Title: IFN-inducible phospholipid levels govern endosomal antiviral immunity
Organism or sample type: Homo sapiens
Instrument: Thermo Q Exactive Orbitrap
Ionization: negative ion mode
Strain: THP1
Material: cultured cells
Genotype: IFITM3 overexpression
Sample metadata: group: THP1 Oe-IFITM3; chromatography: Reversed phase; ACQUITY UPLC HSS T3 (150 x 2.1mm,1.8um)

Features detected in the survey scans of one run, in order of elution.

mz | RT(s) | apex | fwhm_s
571.196 | 367 | 4.7e3 | 9
426.138 | 367 | 4.7e3 | 15
557.180 | 367 | 4.6e3 | 7
311.136 | 367 | 4.5e3 | 31
410.163 | 368 | 9.6e4 | 14
393.173 | 368 | 5.6e4 | 14
325.165 | 368 | 3.4e4 | 12
159.975 | 368 | 2.7e4 | 122
325.170 | 368 | 2.5e4 | 13
600.334 | 368 | 1.5e4 | 4
586.317 | 368 | 1.2e4 | 3
465.104 | 368 | 1.1e4 | 12
666.062 | 368 | 9.0e3 | 5
423.163 | 368 | 8.9e3 | 12
341.271 | 368 | 7.0e3 | 7
168.836 | 368 | 6.1e3 | 19
583.152 | 368 | 5.9e3 | 13
297.208 | 368 | 5.8e3 | 13
570.134 | 368 | 5.7e3 | 5
465.147 | 368 | 5.4e3 | 14
507.150 | 368 | 5.1e3 | 20
450.156 | 368 | 4.8e3 | 10
487.132 | 368 | 4.7e3 | 11
384.148 | 368 | 4.5e3 | 10
325.202 | 369 | 2.5e4 | 12
651.379 | 369 | 8.9e3 | 9
488.131 | 369 | 6.4e3 | 11
492.167 | 369 | 6.3e3 | 12
325.118 | 369 | 5.3e3 | 5
221.155 | 369 | 4.9e3 | 4
403.129 | 369 | 4.8e3 | 16
385.141 | 369 | 8.7e3 | 12
201.859 | 369 | 6.6e3 | 23
266.152 | 369 | 5.8e3 | 7
179.082 | 369 | 5.7e3 | 25
167.107 | 369 | 5.5e3 | 18
594.344 | 369 | 5.4e3 | 4
158.090 | 369 | 5.1e3 | 82
217.110 | 369 | 4.8e3 | 14
307.196 | 370 | 9.9e3 | 6
237.187 | 370 | 5.0e3 | 57
557.291 | 371 | 2.5e4 | 4
621.307 | 371 | 1.5e4 | 4
237.951 | 371 | 5.1e3 | 46
271.229 | 371 | 5.7e4 | 12
576.333 | 371 | 1.3e4 | 4
562.317 | 371 | 7.7e3 | 5
332.272 | 372 | 5.0e3 | 27
367.217 | 373 | 2.7e4 | 4
323.260 | 373 | 8.5e3 | 7
315.895 | 374 | 5.6e3 | 65
469.319 | 375 | 9.3e3 | 4
268.237 | 375 | 4.6e3 | 12
526.317 | 375 | 1.8e4 | 4
321.245 | 375 | 1.0e4 | 5
387.028 | 375 | 4.8e3 | 12
512.302 | 376 | 1.5e4 | 4
302.965 | 376 | 5.4e3 | 18
498.265 | 377 | 8.0e4 | 4
621.307 | 378 | 1.0e4 | 3
495.275 | 378 | 5.3e3 | 6
311.151 | 378 | 5.1e3 | 19
507.275 | 378 | 1.1e4 | 4
305.024 | 378 | 5.7e3 | 8
255.089 | 378 | 4.8e3 | 24
552.333 | 379 | 6.0e3 | 3
538.317 | 379 | 5.0e3 | 8
370.952 | 379 | 4.7e3 | 48
571.292 | 380 | 3.3e4 | 3
557.335 | 380 | 1.3e4 | 6
474.265 | 380 | 1.1e4 | 4
411.244 | 381 | 2.0e4 | 4
483.275 | 382 | 2.7e4 | 4
597.307 | 382 | 2.0e4 | 4
496.270 | 382 | 1.3e4 | 6
608.360 | 382 | 8.0e3 | 5
422.329 | 382 | 1.1e5 | 6
408.314 | 382 | 9.8e4 | 7
394.298 | 382 | 6.5e4 | 6
653.305 | 382 | 6.4e4 | 4
403.197 | 382 | 1.9e4 | 20
343.172 | 383 | 2.0e4 | 4
522.286 | 383 | 1.5e4 | 5
656.159 | 383 | 8.3e3 | 6
249.187 | 383 | 6.6e3 | 12
299.260 | 384 | 4.0e4 | 12
593.163 | 384 | 3.5e4 | 4
533.291 | 384 | 7.9e3 | 14
321.245 | 385 | 9.2e3 | 5
239.872 | 385 | 5.9e3 | 146
250.146 | 386 | 4.0e4 | 6
455.270 | 386 | 1.3e4 | 3
295.265 | 386 | 4.8e3 | 59
312.256 | 386 | 7.2e3 | 7
166.098 | 386 | 4.8e3 | 24
495.275 | 388 | 4.5e3 | 7
499.296 | 389 | 7.1e3 | 3
621.307 | 389 | 1.6e4 | 3
303.201 | 389 | 1.2e4 | 6
150.067 | 393 | 2.1e4 | 17
